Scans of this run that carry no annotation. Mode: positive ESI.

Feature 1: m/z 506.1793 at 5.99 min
<mz>465.294 466.299 449.273 467.266 189.090 464.770 409.189 490.253 251.114 385.729 470.260 232.121 179.001 489.204 209.045 427.278 279.129 484.796 255.827 455.263 135.116 184.122 434.232 504.094 147.082 187.001 333.187 487.340 125.093 183.097 273.124 430.199 446.226 446.264 503.351 153.049</mz>
<h>999 332 125 107 100 98 93 93 90 87 82 79 75 75 73 73 72 72 71 71 68 68 68 68 65 65 65 65 64 64 62 62 62 62 62 61</h>

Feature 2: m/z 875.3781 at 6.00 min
<mz>449.265 450.266 467.278 447.250 427.283 428.284 451.271 419.174 468.278 429.289 431.223 143.094 419.230 409.976 452.257 153.053 452.286 450.073 177.129 478.233 271.138 862.301 371.233 461.222 515.280 181.118 421.265 451.342 449.218 288.924 307.169 329.131 379.025 435.236 567.953 736.876</mz>
<h>999 632 394 267 159 144 97 94 85 81 81 77 77 71 69 67 67 65 64 63 62 60 58 58 58 56 56 56 55 54 54 53 53 53 53 53</h>

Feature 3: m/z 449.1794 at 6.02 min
<mz>447.247 173.017 409.271 446.237 273.218 266.142 413.258 174.027 249.137 391.258 426.279 123.082 165.032 247.115 345.069 259.946 309.177 265.118 393.229 427.746 397.272 433.398 147.085 175.036 224.120 187.071 209.051 299.107 178.044 205.071 341.227 429.243 443.251 149.131 170.077 257.150</mz>
<h>999 112 57 53 49 44 44 43 43 42 42 41 40 40 39 38 38 36 36 36 35 35 34 34 34 33 33 33 33 33 33 33 33 31 31 31</h>

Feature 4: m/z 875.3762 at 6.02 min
<mz>449.265 467.276 450.267 451.270 468.286 447.250 428.287 461.229 422.204 283.939 480.193 448.258 429.245 579.338 656.373 839.513 281.117 321.148 357.224 477.225 481.257 177.161 109.098 343.131 483.237 387.254 373.102 419.175 243.178 409.268 308.090 425.283 361.142 407.261 448.313 468.363</mz>
<h>999 375 305 216 100 95 93 70 64 62 62 60 59 56 52 51 50 50 49 49 49 48 47 47 47 46 45 45 44 44 43 43 42 42 42 42</h>

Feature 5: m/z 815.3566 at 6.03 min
<mz>393.197 481.289 177.108 473.969 799.354 248.233 141.026 251.038 395.220 443.221 461.226 478.211 227.070 357.265 238.220 193.079 195.036 659.098 459.219 306.116 373.131 389.228 217.137 361.138 361.232 465.238 675.251 291.146 377.245 392.275 464.272 478.289 243.128 277.204 308.111 491.270</mz>
<h>999 999 865 790 790 746 731 731 731 731 716 716 701 701 686 671 671 671 656 641 641 641 626 626 626 626 626 611 611 611 611 611 597 597 581 581</h>

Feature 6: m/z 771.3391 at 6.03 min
<mz>767.553 434.300 612.264 348.103 353.077 495.504 482.262 526.752 449.274 350.181 361.233 247.200 447.246 499.903 315.101 350.230 645.044 726.782 459.210 549.119 367.202 481.292 346.146 438.834 448.261 185.144 287.150 385.225 461.225 658.352 693.349 266.132 370.117 415.092 450.261 675.329</mz>
<h>999 723 723 574 574 574 563 563 540 528 528 482 482 482 471 471 471 471 459 459 448 448 436 436 436 425 425 425 425 425 425 413 413 413 413 413</h>

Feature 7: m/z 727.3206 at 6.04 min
<mz>265.953 214.124 122.111 175.111 299.172 147.111 353.136 625.295 391.230 724.501 431.325 399.237 548.983 630.396 289.877 305.257 435.227 452.302 543.236 375.157 409.170 447.249 226.947 255.168 299.096 175.148 361.240 281.116 299.200 437.225 553.314 254.152 482.925 229.116 488.196 573.270</mz>
<h>999 743 720 651 639 604 604 604 593 593 569 558 558 558 546 546 546 546 546 523 523 511 500 500 500 488 488 476 476 476 476 465 465 453 453 453</h>

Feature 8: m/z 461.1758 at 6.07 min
<mz>187.033 427.191 445.230 349.176 459.221 177.090 443.218 448.262 175.075 145.099 277.076 361.143 401.164 137.063 447.242 306.118 362.138 426.287 387.160 429.205 243.066 393.208 203.108 327.145 335.136 344.162 55.998 215.107 216.103 242.198 424.296 137.129 148.124 205.123 212.081 369.176</mz>
<h>999 659 631 587 572 563 524 432 422 393 373 373 368 364 349 339 335 320 310 301 291 286 276 276 276 272 267 262 262 257 257 252 252 252 252 252</h>

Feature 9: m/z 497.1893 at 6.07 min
<mz>451.284 452.283 177.055 495.267 297.140 255.207 483.306 495.300 217.115 435.291 175.145 148.119 178.052 495.214 189.089 234.125 347.116 395.210 433.270 481.277 179.070 119.083 274.219 173.132 190.129 259.131 271.126 177.136 133.101 149.136 180.078 229.121 178.070 232.175 270.117 388.100</mz>
<h>999 482 475 355 235 223 221 212 210 181 179 153 149 149 133 128 128 126 124 124 122 120 120 111 111 111 111 107 105 105 105 105 103 103 103 103</h>

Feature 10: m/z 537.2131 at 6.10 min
<mz>461.266 462.265 463.245 521.292 175.075 457.259 457.302 107.085 491.272 517.228 241.041 358.131 479.216 480.956 461.169 491.138 244.140 256.203 273.239 407.240 169.046 183.121 504.357 287.164 363.149 161.096 212.065 310.063 328.056 339.133 379.152 189.058 203.112 319.147 269.182 304.125</mz>
<h>999 253 146 139 106 101 101 99 97 95 91 91 91 91 89 89 87 87 87 87 85 85 85 84 84 82 82 82 82 82 82 80 80 80 78 78</h>

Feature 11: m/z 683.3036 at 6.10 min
<mz>461.269 301.075 335.132 507.257 177.177 619.250 681.496 375.207 494.207 663.365 234.921 358.216 503.290 304.104 605.150 373.198 447.248 581.240 109.096 343.083 435.244 557.295 389.214 396.114 499.214 213.141 314.211 412.190 601.246 336.091 593.188 187.038 226.956 464.191 667.312 372.214</mz>
<h>999 808 767 753 739 671 657 629 616 616 602 602 602 588 588 575 575 575 561 561 561 561 547 547 547 534 534 534 534 520 520 506 506 506 506 493</h>

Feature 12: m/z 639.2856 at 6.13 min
<mz>361.228 389.112 325.097 147.070 157.118 205.156 421.199 167.108 226.956 291.241 260.090 490.278 493.725 636.160 121.069 335.114 536.971 134.098 598.161 432.914 125.071 335.121 389.238 326.771 361.184 481.248 539.186 262.096 302.147 610.979 158.966 173.077 301.172 324.104 524.243 300.189</mz>
<h>999 537 519 500 490 480 480 462 462 462 452 452 452 443 434 434 434 424 424 415 405 386 386 377 368 368 368 358 358 358 349 349 349 349 349 339</h>

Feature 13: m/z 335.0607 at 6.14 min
<mz>201.096 291.153 214.253 193.123 217.043 167.966 186.191 241.193 123.118 196.977 159.074 272.175 170.106 174.962 289.211 121.097 163.113 200.225 289.252 291.130 318.103 206.087 244.128 319.172 284.141 236.956 258.271 179.102 305.111</mz>
<h>999 950 935 918 870 853 838 790 773 757 693 693 677 677 677 661 628 628 628 628 628 612 612 612 596 580 580 564 564</h>

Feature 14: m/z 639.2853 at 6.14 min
<mz>361.233 361.183 478.721 497.238 459.262 327.235 177.999 362.264 367.233 616.941 444.697 507.173 305.198 505.167 211.987 231.070 309.106 336.135 592.995 324.126 166.942 545.289 203.101 281.164 323.123 375.196 637.322 362.232 549.288 637.225 335.120 349.207 362.187 503.237 619.439 637.100</mz>
<h>999 862 766 752 739 725 684 684 684 684 643 643 602 602 575 575 575 575 575 561 547 534 520 520 520 520 520 506 506 506 492 492 492 492 492 492</h>

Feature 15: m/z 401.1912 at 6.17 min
<mz>273.221 274.224 151.111 149.134 177.131 105.068 297.053 383.255 161.091 363.115 135.114 223.146 278.232 147.115 255.210 189.126 111.041 245.226 247.109 336.226 205.157 213.124 226.099 282.048 207.145 232.190 133.102 136.122 189.082 191.143 278.119 185.133 201.159 399.217 157.105 187.145</mz>
<h>999 479 320 206 190 173 165 151 147 147 143 137 128 120 120 116 114 114 108 106 104 102 102 102 100 100 98 98 98 98 98 96 96 96 94 94</h>

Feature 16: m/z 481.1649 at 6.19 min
<mz>281.113 449.227 463.284 447.248 479.236 479.275 282.114 445.234 464.289 331.220 452.290 273.219 379.216 423.247 450.231 431.219 478.231 397.222 297.066 389.230 135.118 327.184 196.143 261.135 297.147 405.276 452.328 186.101 479.347 137.059 360.171 293.122 398.200 249.143 465.288 106.043</mz>
<h>999 840 727 611 416 303 290 231 218 200 190 187 187 185 185 182 175 172 164 152 149 149 146 146 146 146 146 144 144 141 141 139 139 136 136 134</h>

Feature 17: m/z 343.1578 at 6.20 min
<mz>301.138 302.142 151.075 227.106 325.219 239.154 142.082 162.140 305.163 169.107 172.097 133.063 193.095 128.057 166.854 304.163 252.136 286.308 324.247 144.988 328.232 307.891 231.024 121.966 264.181 285.114 163.112 202.016 175.111 324.193 341.138 341.222</mz>
<h>999 423 313 229 206 191 187 187 187 179 175 172 168 164 164 164 160 160 160 156 156 152 149 145 145 145 141 141 137 137 137 137</h>

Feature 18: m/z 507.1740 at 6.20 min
<mz>505.292 197.056 489.263 429.249 431.255 505.242 307.332 227.103 174.070 479.399 224.875 399.189 151.953 462.101 477.236 176.074 175.076 198.073 276.985 318.152 214.162 146.106 199.142 365.202 320.143 361.093 167.085 191.063 298.165 448.244 231.057 301.127 377.159 467.330 171.106 280.100</mz>
<h>999 594 285 252 249 239 226 199 189 186 179 176 173 173 173 169 166 166 166 166 159 153 153 153 149 149 146 146 146 146 139 139 139 139 136 136</h>

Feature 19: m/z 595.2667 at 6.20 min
<mz>451.281 473.262 317.117 317.202 301.136 133.088 313.182 433.277 141.071 139.004 274.226 177.053 452.298 461.241 268.145 469.224 549.007 187.101 509.260 535.201 369.207 498.329 547.251 425.161 196.910 200.081 288.098 425.260 445.242 593.222 256.046 422.106 517.467 107.081 257.226 319.104</mz>
<h>999 878 561 493 486 425 412 405 365 344 338 331 331 324 317 317 317 304 304 304 297 297 297 290 284 284 277 277 277 277 270 270 270 263 263 263</h>

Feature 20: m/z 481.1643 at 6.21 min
<mz>281.114 449.228 447.250 431.217 282.119 450.230 273.221 463.243 379.187 463.283 479.237 448.252 405.270 445.236 151.073 217.117 464.250 464.280 446.236 465.273 432.218 381.194 297.143 177.086 261.143 180.001 197.055 423.246 271.092 259.164 355.154 365.171 330.206 417.202 310.158 229.121</mz>
<h>999 699 382 227 224 187 166 157 143 123 109 104 93 84 82 79 77 66 65 65 64 63 62 60 53 53 53 52 52 50 49 49 48 47 47 46</h>

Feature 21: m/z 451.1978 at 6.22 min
<mz>177.053 449.262 448.249 273.217 205.091 177.092 121.102 178.056 173.074 433.277 135.079 230.203 434.305 318.660 257.236 448.132 155.097 175.162 159.037 189.165 201.084 203.104 307.137 359.194 143.047 232.172 240.112 431.235 208.993 212.155 229.093 437.264 280.050 337.186 167.070 204.083</mz>
<h>999 747 646 510 347 332 317 306 303 303 244 215 212 208 201 197 193 193 186 182 182 182 182 182 179 179 179 179 175 175 175 171 168 168 164 164</h>

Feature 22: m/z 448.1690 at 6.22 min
<mz>445.254 445.286 177.056 445.224 446.291 321.062 446.243 255.108 171.119 176.148 209.094 382.227 161.096 381.147 167.080 316.232 306.068 396.273 385.242 185.128 213.173 149.058 191.096 139.041 189.159 198.132 343.231 369.085 258.156 369.199 375.222 205.079 235.162 125.093 247.879 179.102</mz>
<h>999 796 721 666 522 363 343 308 303 298 298 274 269 269 263 263 258 258 254 249 249 244 244 239 239 234 234 234 229 229 229 224 224 219 219 214</h>

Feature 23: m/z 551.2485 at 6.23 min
<mz>481.252 191.104 151.080 245.124 525.282 399.249 271.210 199.114 425.211 323.191 123.078 152.078 295.108 173.082 220.912 309.142 509.307 537.269 205.048 253.120 395.172 463.865 485.287 491.314 507.292 326.217 449.270 125.117 142.056 142.999 163.115 307.085 379.152 145.103 429.216 548.826</mz>
<h>999 606 587 419 374 348 342 335 329 322 316 316 316 309 303 303 297 297 290 290 290 290 290 290 290 283 283 277 277 277 277 277 277 271 271 271</h>

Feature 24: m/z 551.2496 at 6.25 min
<mz>481.257 507.273 319.062 344.054 159.132 549.298 175.082 254.159 287.124 176.050 443.092 163.074 353.103 158.976 205.088 509.222 510.049 251.161 483.281 203.127 400.220 245.074 245.149 361.146 415.177 508.284 151.069 319.155 477.302 504.221 215.101 227.196 239.105 249.062 267.234 393.194</mz>
<h>999 822 740 717 693 646 623 611 611 599 587 576 576 564 564 564 564 552 552 541 541 529 529 529 529 529 517 517 517 517 505 505 505 505 505 505</h>

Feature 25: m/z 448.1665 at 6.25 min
<mz>301.137 445.224 446.298 302.140 428.284 445.292 446.236 207.179 177.050 316.176 368.269 445.860 401.196 192.145 378.200 446.192 266.136 134.107 137.056 145.097 187.077 286.194 287.167 330.229 177.092 191.110 245.183 269.006 309.181 363.111 178.161 216.188 396.264 128.070 161.131 205.114</mz>
<h>999 764 500 458 353 340 252 239 231 231 231 227 218 214 202 202 197 193 193 193 193 193 193 193 189 189 189 189 189 189 185 185 185 181 181 181</h>

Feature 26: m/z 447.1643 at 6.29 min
<mz>445.230 444.222 301.139 445.299 441.760 427.269 302.142 291.190 171.067 371.148 163.084 171.119 205.119 161.059 190.143 401.698 161.159 368.171 165.080 233.115 444.328 177.092 213.054 277.001 322.190 176.143 223.924 149.140 189.090 347.131 143.082 153.056 205.159 219.141 261.038 186.133</mz>
<h>999 618 507 288 254 250 246 238 234 231 227 227 223 215 215 207 204 204 200 200 200 196 196 196 192 184 184 181 181 181 177 177 177 177 177 173</h>

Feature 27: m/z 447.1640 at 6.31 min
<mz>445.234 189.088 433.273 273.217 431.248 427.277 177.051 271.200 140.047 229.174 349.162 193.079 202.087 392.272 267.149 107.083 191.066 197.209 200.971 201.090 231.178 273.145 161.096 165.129 265.963 250.124 337.164 389.250 346.957 185.055 203.183 287.161 301.179 323.338 401.204 123.113</mz>
<h>999 103 76 74 67 59 57 56 52 52 52 50 50 50 50 46 46 46 46 46 46 46 45 45 45 44 44 43 42 42 42 42 41 41 41 40</h>

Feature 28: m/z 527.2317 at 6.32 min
<mz>525.282 509.324 301.147 524.330 297.142 379.190 463.213 230.115 396.186 510.326 312.158 489.270 416.122 286.147 425.170 135.116 292.227 372.227 163.072 275.239 496.308 189.090 351.154 177.112 222.999 139.076 380.193 407.241 462.298 469.294 227.198 296.134 479.208 512.298 289.085 297.183</mz>
<h>999 609 497 430 390 363 314 282 282 278 269 260 255 251 246 237 228 228 224 224 224 219 219 215 215 211 211 206 206 206 202 202 202 202 197 197</h>

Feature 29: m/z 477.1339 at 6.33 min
<mz>281.112 447.251 347.159 437.262 175.080 137.060 445.248 463.252 151.073 435.242 415.287 381.164 199.153 223.058 391.688 262.097 201.129 231.133 419.176 434.269 107.087 215.133 217.119 333.099 424.247 433.254 461.267 133.102 146.078 255.096 207.093 232.129 279.136 287.198 135.114 397.240</mz>
<h>999 683 399 374 363 345 323 320 313 295 262 244 205 201 201 198 190 190 190 190 187 187 187 187 187 187 187 183 183 183 180 180 180 180 172 172</h>

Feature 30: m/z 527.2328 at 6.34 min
<mz>525.283 509.324 297.147 527.237 510.324 298.146 313.138 279.189 524.299 325.143 511.328 229.121 493.244 137.056 236.173 451.281 283.121 197.078 127.156 284.128 333.139 314.143 282.127 378.199 449.253 176.045 507.291 151.040 296.139 325.050 327.739 138.069 371.685 403.222 441.167 174.073</mz>
<h>999 657 547 436 342 270 217 207 201 199 195 186 186 176 172 156 152 145 139 139 139 137 133 133 125 123 121 117 117 117 117 115 115 115 115 113</h>

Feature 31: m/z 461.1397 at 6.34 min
<mz>447.252 277.081 345.141 359.163 445.231 175.075 197.055 235.107 281.113 443.214 444.223 459.212 442.203 429.205 349.169 135.079 340.233 149.133 215.104 251.173 151.074 391.246 361.139 448.247 176.073 277.114 303.064 423.325 177.084 269.042 385.240 401.271 302.122 125.093 217.113 246.156</mz>
<h>999 940 898 865 668 454 422 406 401 395 395 395 385 379 363 326 315 310 305 294 288 288 278 278 267 267 267 267 262 256 256 256 251 246 246 246</h>

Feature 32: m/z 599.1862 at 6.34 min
<mz>473.267 474.272 451.284 273.220 519.305 433.269 205.085 596.384 434.274 321.173 415.246 371.190 286.109 553.199 173.048 505.251 447.260 454.277 255.137 274.227 528.950 177.055 215.180 217.154 279.185 319.218 177.158 199.031 257.226 326.900 523.309 151.110 180.073 325.176 341.187 561.262</mz>
<h>999 909 663 658 417 393 355 331 289 275 265 260 251 246 227 227 213 213 208 208 208 204 204 204 204 199 194 194 194 194 194 185 185 185 180 180</h>

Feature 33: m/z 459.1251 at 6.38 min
<mz>427.187 428.186 441.205 429.197 277.083 441.318 177.088 315.177 419.255 442.211 445.228 345.146 387.149 383.157 443.213 442.319 233.155 175.072 151.073 278.081 249.140 147.113 231.131 457.189 137.060 245.155 444.212 430.206 189.089 293.108 137.093 191.104 265.117 109.098 255.134 276.108</mz>
<h>999 511 418 374 279 269 261 256 251 232 200 199 195 169 169 167 165 154 152 150 147 142 137 137 135 135 135 130 129 127 125 125 125 119 119 110</h>

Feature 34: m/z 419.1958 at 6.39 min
<mz>379.266 211.070 213.051 107.085 149.132 274.121 377.245 387.227 196.090 305.152 95.876 161.050 234.186 253.121 311.122 149.022 199.074 200.084 211.098 239.136 169.105 239.105 291.062 354.188 150.100 226.178 332.178 185.084 225.093 360.191 201.053 217.152 165.121 201.090 231.091 274.237</mz>
<h>999 963 915 891 831 818 782 746 686 686 674 650 650 638 638 626 614 602 590 590 578 578 578 578 566 566 566 554 554 554 542 542 529 529 529 529</h>

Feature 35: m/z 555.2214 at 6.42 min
<mz>509.283 465.293 553.305 308.055 552.380 171.125 252.996 285.045 189.123 411.232 421.236 507.261 309.160 133.102 199.067 511.274 263.090 472.143 522.291 332.228 473.078 235.055 239.164 197.092 265.101 375.203 155.094 474.277 499.268 185.041 259.132 352.184 218.197 461.187 509.110 535.304</mz>
<h>999 702 681 556 470 356 335 313 308 292 292 292 281 275 275 275 265 265 265 254 254 248 248 243 243 243 238 238 232 227 227 227 221 221 221 221</h>

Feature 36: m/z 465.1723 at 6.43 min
<mz>463.302 463.246 445.235 448.252 447.251 301.216 365.169 389.248 323.156 310.152 159.114 299.195 407.257 449.262 197.131 294.161 279.089 285.147 462.271 151.076 462.224 177.084 233.143 269.146 459.709 390.250 175.076 423.197 270.160 133.101 226.087 250.115 188.090 379.269 162.131 216.150</mz>
<h>999 682 210 203 156 145 111 99 96 83 81 81 81 79 75 75 71 71 69 68 67 65 65 65 58 57 55 55 54 52 52 51 49 49 47 47</h>

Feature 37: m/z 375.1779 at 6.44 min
<mz>151.092 341.262 147.012 231.070 167.066 159.114 123.078 146.109 171.073 181.084 213.089 235.898 255.920 301.148 297.232 314.204 169.100 325.040 335.873 305.800 310.182 373.275 227.040 290.848 203.141 361.237 373.140 359.219</mz>
<h>999 981 892 892 838 821 803 803 803 785 785 785 785 785 749 749 714 714 714 696 678 678 642 642 624 624 624 517</h>

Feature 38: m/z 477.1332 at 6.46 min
<mz>349.176 443.216 281.115 449.226 444.223 445.194 463.283 391.262 434.282 159.116 231.137 261.144 215.104 464.277 191.107 277.083 187.149 204.112 283.129 107.084 225.051 125.093 366.184 163.071 297.144 459.281 243.137 245.148 285.178 459.211 193.158 461.263 475.191 137.057 145.099 255.138</mz>
<h>999 276 217 153 126 125 122 121 121 107 106 99 98 91 90 86 85 84 84 80 79 78 78 77 73 73 72 72 72 70 69 69 69 68 67 67</h>

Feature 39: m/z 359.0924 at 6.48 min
<mz>357.201 301.140 357.257 229.077 312.236 220.928 195.141 255.763 328.673 125.097 230.085 107.082 122.107 208.108 212.126 217.086 231.133 298.873 161.065 229.123 244.097 342.207 355.186 157.070 178.070 171.218 183.116 205.119 306.137 299.117 123.118 177.055 289.123 356.390 93.068 191.107</mz>
<h>999 514 460 357 323 318 299 294 269 264 264 259 259 259 259 259 255 255 250 250 250 250 250 245 245 240 240 240 240 230 225 225 225 225 220 220</h>

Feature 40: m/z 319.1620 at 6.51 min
<mz>317.203 131.082 317.241 161.095 128.063 199.139 189.126 279.035 244.134 300.706 301.037 309.705 271.207 317.087 133.099 149.092 159.109 175.069 257.136 317.113 171.031 277.210 297.214 209.027 119.084 259.199</mz>
<h>999 495 477 468 423 423 405 405 396 396 387 387 378 378 369 369 369 360 342 342 333 333 333 324 315 315</h>

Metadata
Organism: Cyanobacteria
Acquired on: maXis
Preparation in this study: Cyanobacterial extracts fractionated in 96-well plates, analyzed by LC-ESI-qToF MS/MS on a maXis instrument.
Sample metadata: method: LC-ESI-qToF MS/MS, maXis
Study: Cyanobacteria
